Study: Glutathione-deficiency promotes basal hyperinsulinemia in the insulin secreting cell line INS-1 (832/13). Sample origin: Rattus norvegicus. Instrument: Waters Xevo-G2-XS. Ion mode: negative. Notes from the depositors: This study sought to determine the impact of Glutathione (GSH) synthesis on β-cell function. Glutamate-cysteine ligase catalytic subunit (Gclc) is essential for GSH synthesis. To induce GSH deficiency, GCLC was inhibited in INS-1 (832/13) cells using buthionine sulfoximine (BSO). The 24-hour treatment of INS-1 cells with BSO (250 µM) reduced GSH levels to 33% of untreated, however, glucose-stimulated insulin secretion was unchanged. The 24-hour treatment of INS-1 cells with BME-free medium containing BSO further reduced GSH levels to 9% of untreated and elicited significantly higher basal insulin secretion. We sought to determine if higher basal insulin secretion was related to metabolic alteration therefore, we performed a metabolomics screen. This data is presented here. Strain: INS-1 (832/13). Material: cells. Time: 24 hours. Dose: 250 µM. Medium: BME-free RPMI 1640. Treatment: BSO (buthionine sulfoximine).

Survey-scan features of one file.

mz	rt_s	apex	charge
793.786	41	2.1e5	-
820.059	41	1.7e5	1
791.773	41	1.6e5	-
785.533	41	1.3e5	1
796.038	41	1.0e5	1
811.547	41	9.5e4	1
773.535	42	7.9e6	1
745.503	42	7.7e6	1
771.520	42	7.4e6	1
769.502	42	4.6e6	1
743.485	42	3.6e6	1
776.504	42	1.4e6	1
741.471	42	7.8e5	1
759.517	42	6.7e5	1
745.777	42	4.0e5	1
771.799	42	3.3e5	1
773.814	42	3.2e5	1
757.502	42	2.9e5	1
731.485	42	2.0e5	1
804.528	42	1.9e5	-
769.781	42	1.6e5	-
715.454	42	1.4e5	1
743.764	42	1.4e5	-
746.005	42	1.2e5	1
772.028	42	8.7e4	-
717.470	42	8.0e5	1
199.171	42	6.1e5	1
277.179	42	1.1e5	-
297.243	42	4.2e5	1
269.212	42	1.8e5	-
250.112	43	1.2e6	1
171.137	43	4.6e5	1
299.259	43	3.9e5	1
571.279	43	2.0e5	1
583.315	43	1.6e5	1
295.227	43	1.0e5	1
400.177	43	9.8e4	-
747.520	43	7.4e6	-
143.107	43	6.6e6	1
557.297	43	2.0e6	1
719.486	43	7.2e5	-
157.122	43	6.5e5	1
503.350	43	5.0e5	1
747.795	43	3.3e5	-
523.318	43	3.1e5	1
529.267	43	2.8e5	1
547.321	43	1.3e5	1
748.020	43	1.0e5	-
293.176	43	1.7e6	1
475.318	43	1.2e6	1
353.046	43	1.0e6	1
236.104	43	9.3e5	1
248.079	43	7.9e5	2
221.153	43	6.5e5	-
501.332	43	5.7e5	1
271.225	43	2.1e5	1
222.079	43	1.9e5	-
473.302	43	1.9e5	-
220.146	43	1.4e5	-
924.670	44	6.1e5	1
950.687	44	5.2e5	1
952.698	44	3.4e5	1
928.703	44	2.3e5	1
948.670	44	2.2e5	1
241.070	44	1.3e5	-
976.699	44	1.2e5	1
746.514	44	3.1e6	-
772.527	44	1.8e6	-
749.528	44	1.6e6	1
826.560	44	8.3e5	1
852.575	44	5.7e5	1
854.590	44	3.6e5	1
720.492	44	3.3e5	1
828.575	44	3.0e5	1
902.684	44	2.6e5	1
900.672	44	2.6e5	1
874.654	44	2.3e5	1
850.562	44	2.2e5	1
800.551	44	2.1e5	1
878.592	44	1.3e5	1
748.802	44	1.1e5	-
876.577	44	1.0e5	1
764.523	44	4.9e6	1
766.540	44	4.3e6	1
762.509	44	4.2e6	1
790.543	44	3.9e6	1
788.526	44	3.5e6	1
722.513	44	2.7e6	1
738.507	44	1.7e6	1
792.554	44	1.5e6	1
736.495	44	7.2e5	1
760.495	44	6.7e5	1
802.561	44	6.3e5	1
786.510	44	4.1e5	1
830.591	44	3.6e5	1
770.569	44	2.9e5	-
752.532	44	1.4e5	1
814.553	44	1.3e5	-
869.603	44	1.1e5	1
764.804	44	1.1e5	-
838.559	44	1.0e5	1
780.552	44	9.6e4	1
776.544	45	1.3e6	1
716.522	45	8.7e5	1
818.586	45	8.3e5	1
742.539	45	8.1e5	1
816.571	45	7.4e5	1
840.577	45	7.2e5	1
804.574	45	7.1e5	1
744.552	45	6.2e5	-
714.507	45	4.1e5	1
844.606	45	3.2e5	1
842.586	45	2.5e5	1
688.490	45	1.7e5	1
712.493	45	1.2e5	1
730.539	45	1.1e5	1
671.465	45	1.1e5	1
892.607	45	1.0e5	1
699.496	45	9.1e4	-
700.498	45	8.7e4	1
866.592	45	4.6e5	1
868.606	45	2.8e5	1
864.576	45	1.8e5	1
325.183	50	2.1e5	-
157.122	53	2.0e5	1
283.263	54	2.6e5	-
143.107	57	2.6e6	1
902.686	57	1.3e5	1
900.671	57	1.1e5	1
924.671	57	1.1e5	1
309.205	57	1.9e5	1
874.654	57	1.2e5	1
134.046	65	7.2e5	-
293.176	65	9.6e4	1
296.081	66	1.9e5	1
342.087	66	1.1e5	1
80.916	68	1.8e5	-
78.917	68	1.3e5	-
122.974	79	1.3e5	-
166.049	86	4.1e5	1
747.518	95	9.4e4	-
255.232	96	2.5e5	-
296.083	96	1.1e5	-
134.046	96	5.1e5	-
232.925	99	1.1e5	-
212.074	105	7.4e5	-
509.286	122	1.1e5	1
772.528	132	1.0e5	1
794.570	133	2.3e5	1
774.541	133	1.1e5	1
792.556	133	3.0e5	1
866.592	133	2.9e5	1
868.606	133	2.7e5	1
852.576	133	2.0e5	1
854.591	133	1.8e5	1
748.527	133	3.2e5	1
864.579	133	1.3e5	1
746.513	134	2.2e5	1
750.536	134	1.5e5	1
840.577	134	5.0e5	1
722.510	134	3.5e5	1
826.561	134	3.0e5	1
828.575	135	1.1e5	1
844.606	136	3.7e5	1
788.529	136	2.7e5	1
770.570	136	2.7e5	1
830.592	136	2.5e5	1
842.588	136	1.7e5	1
766.540	136	8.5e5	1
764.523	136	4.1e5	1
816.577	137	3.8e5	1
742.540	137	3.0e5	1
802.561	137	2.4e5	1
818.591	137	7.5e5	1
762.511	137	3.4e5	1
790.552	137	7.5e5	1
744.557	137	5.9e5	1
804.576	137	5.0e5	1
776.544	138	3.9e5	1
738.507	138	2.1e5	1
716.523	138	4.7e5	1
118.041	143	2.0e5	-
134.046	151	1.7e6	1
312.099	160	4.1e5	-
311.094	160	2.1e5	-
314.096	160	9.7e4	-
509.286	163	1.0e5	1
578.303	165	1.7e5	1
528.305	165	1.9e5	1
508.339	165	2.8e5	1
558.327	166	4.2e5	1
436.283	166	9.7e4	1
506.324	166	4.2e5	1
556.315	167	5.0e5	1
885.555	169	1.4e6	1
554.303	169	1.2e5	1
504.308	169	1.1e5	1
909.552	169	9.1e4	1
883.534	169	1.2e6	1
834.531	169	1.7e5	1
480.308	170	7.4e5	1
881.520	170	1.6e5	1
530.301	170	7.7e5	1
524.278	171	1.4e5	1
528.291	171	1.6e5	1
857.521	171	6.2e5	1
162.042	172	1.1e6	1
500.279	172	2.6e5	1
859.531	172	1.3e5	1
478.294	174	1.9e5	1
198.954	177	1.5e5	-
452.278	177	8.9e4	1
556.315	179	1.1e5	1
506.324	179	9.6e4	1
530.301	181	1.8e5	1
480.308	181	1.6e5	1
258.922	184	1.1e5	-
834.532	184	1.3e5	-
139.986	185	2.8e6	-
141.981	185	3.6e5	1
302.957	185	1.9e5	1
140.985	185	1.3e5	-
885.554	188	1.4e6	1
883.535	188	7.1e5	1
881.520	189	9.4e4	1
857.521	189	4.9e5	1
298.070	193	1.5e5	1
352.131	198	1.1e5	1
267.073	200	2.1e5	1
448.306	202	6.9e5	1
240.193	203	2.1e5	-
239.188	203	1.0e5	-
365.163	204	1.5e5	1
314.208	205	4.0e5	1
152.001	205	1.2e6	1
166.017	205	1.1e6	-
289.151	205	4.3e5	-
288.146	205	2.6e5	-
196.028	205	1.4e5	-
201.071	205	1.2e5	-
245.060	205	6.0e5	1
279.101	205	2.0e5	1
198.954	206	1.3e5	-
443.256	206	1.0e5	1
258.922	206	2.3e5	-
252.156	212	1.1e6	-
251.152	212	5.1e5	-
250.151	212	1.0e5	-
190.037	213	6.5e5	-
134.046	213	1.5e5	1
187.040	216	4.4e5	1
186.044	216	9.5e4	-
212.074	217	6.1e5	1
263.106	224	1.9e6	1
549.201	224	9.7e4	1
245.060	226	3.3e5	1
526.165	236	3.6e5	1
164.073	239	3.2e6	1
147.044	239	4.8e5	1
203.082	241	1.4e6	1
367.104	242	1.3e5	1
130.088	245	2.7e6	1
134.046	253	1.6e5	1
283.163	254	1.5e5	1
299.138	255	2.9e6	1
130.088	255	2.7e6	1
637.240	255	3.3e5	1
552.150	255	1.3e5	1
566.165	256	2.3e5	1
735.217	256	9.6e4	1
214.049	256	2.3e5	1
481.076	256	9.0e4	1
495.089	256	1.5e5	1
228.063	256	8.8e5	1
410.002	257	8.7e4	1
424.017	258	1.8e5	1
521.993	258	1.3e5	1
218.103	260	1.1e5	1
882.767	262	1.1e5	1
352.946	262	3.1e6	1
156.991	262	2.0e6	1
744.854	262	4.1e5	1
730.838	262	2.0e5	1
842.834	262	1.9e5	1
240.952	262	1.5e5	1
828.816	262	1.1e5	1
450.922	262	2.2e6	1
646.875	262	1.1e6	1
254.967	262	1.0e6	1
548.898	262	9.8e5	1
338.928	262	8.3e5	1
436.906	262	6.2e5	1
632.860	262	4.1e5	1
534.881	262	2.8e5	1
142.973	262	2.5e5	-
451.135	262	1.0e5	-
441.975	264	1.1e5	1
539.949	264	9.3e4	1
246.020	264	3.1e5	1
148.043	265	4.4e5	1
335.049	266	4.2e5	1
317.095	266	1.4e5	1
134.046	267	1.3e5	1
366.107	274	1.1e5	-
367.106	275	5.5e5	1
271.003	275	9.2e4	-
451.139	276	1.8e5	1
124.008	277	2.5e6	-
126.003	277	1.4e5	1
79.956	277	1.2e5	-
383.067	278	1.4e5	-
288.974	278	1.3e5	1
156.989	279	1.0e5	1
279.043	279	3.6e5	1
214.049	279	2.1e5	1
271.107	280	2.0e6	1
255.130	280	9.7e4	1
116.071	280	1.7e6	1
335.102	280	4.8e5	1
218.022	280	1.8e5	1
278.042	280	1.5e5	-
343.038	281	2.2e5	1
437.051	281	2.3e5	1
180.066	281	2.5e6	1
399.097	281	1.3e6	1
440.126	282	8.9e4	1
360.129	282	4.0e5	1
179.054	282	1.0e5	-
221.095	284	4.1e5	1
383.063	285	1.2e5	-
367.106	286	2.5e6	1
259.119	286	5.9e5	1
366.108	286	5.1e5	-
326.124	286	6.1e5	1
282.134	286	1.8e5	-
206.081	286	1.5e5	1
307.084	287	1.1e5	-
308.097	287	1.1e5	1
295.034	288	3.0e5	1
128.037	289	3.3e6	-
279.060	289	1.2e6	1
128.148	289	4.6e5	-
129.037	289	3.2e5	1
128.296	289	1.1e5	-
388.116	291	3.8e5	1
513.147	292	3.8e5	1
530.240	292	2.2e5	1
237.254	293	5.5e6	-
475.189	293	1.1e6	1
240.860	294	9.6e4	-
238.100	294	4.9e6	-
239.093	294	3.7e6	-
237.447	294	1.6e6	-
238.246	294	1.3e6	-
240.092	294	8.7e5	-
239.236	294	6.2e5	-
240.228	294	2.2e5	-
241.089	294	2.1e5	-
239.378	294	1.0e5	-
302.039	295	2.6e5	1
530.240	295	1.6e5	-
497.176	296	5.7e6	-
497.394	296	1.2e6	1
757.254	296	1.0e6	1
1017.337	296	8.1e5	1
498.177	296	3.2e6	-
499.171	296	2.1e6	1
579.176	296	6.7e5	1
497.685	296	3.2e5	-
839.257	296	3.2e5	1
498.503	296	2.7e5	-
498.791	296	2.4e5	-
498.686	296	1.7e5	1
259.073	296	9.2e4	-
305.078	296	1.8e6	1
661.177	296	5.5e5	1
921.263	296	1.4e5	1
319.095	296	4.4e6	1
483.099	296	1.4e6	1
743.182	296	3.4e5	1
319.422	296	1.1e5	-
565.105	297	1.2e6	1
401.095	297	8.7e5	1
647.107	297	7.4e5	1
729.112	297	4.5e5	1
811.115	297	3.5e5	1
893.120	298	2.6e5	1
127.001	298	2.0e5	-
975.124	298	1.1e5	1
358.995	298	1.1e5	1
724.983	298	1.0e5	1
440.997	298	1.3e5	1
970.996	299	1.6e5	1
1052.999	299	1.5e5	-
537.018	301	2.3e6	-
455.014	301	1.5e6	1
373.011	301	1.4e6	1
291.007	301	9.6e5	-
687.006	301	3.5e5	1
605.003	301	2.9e5	1
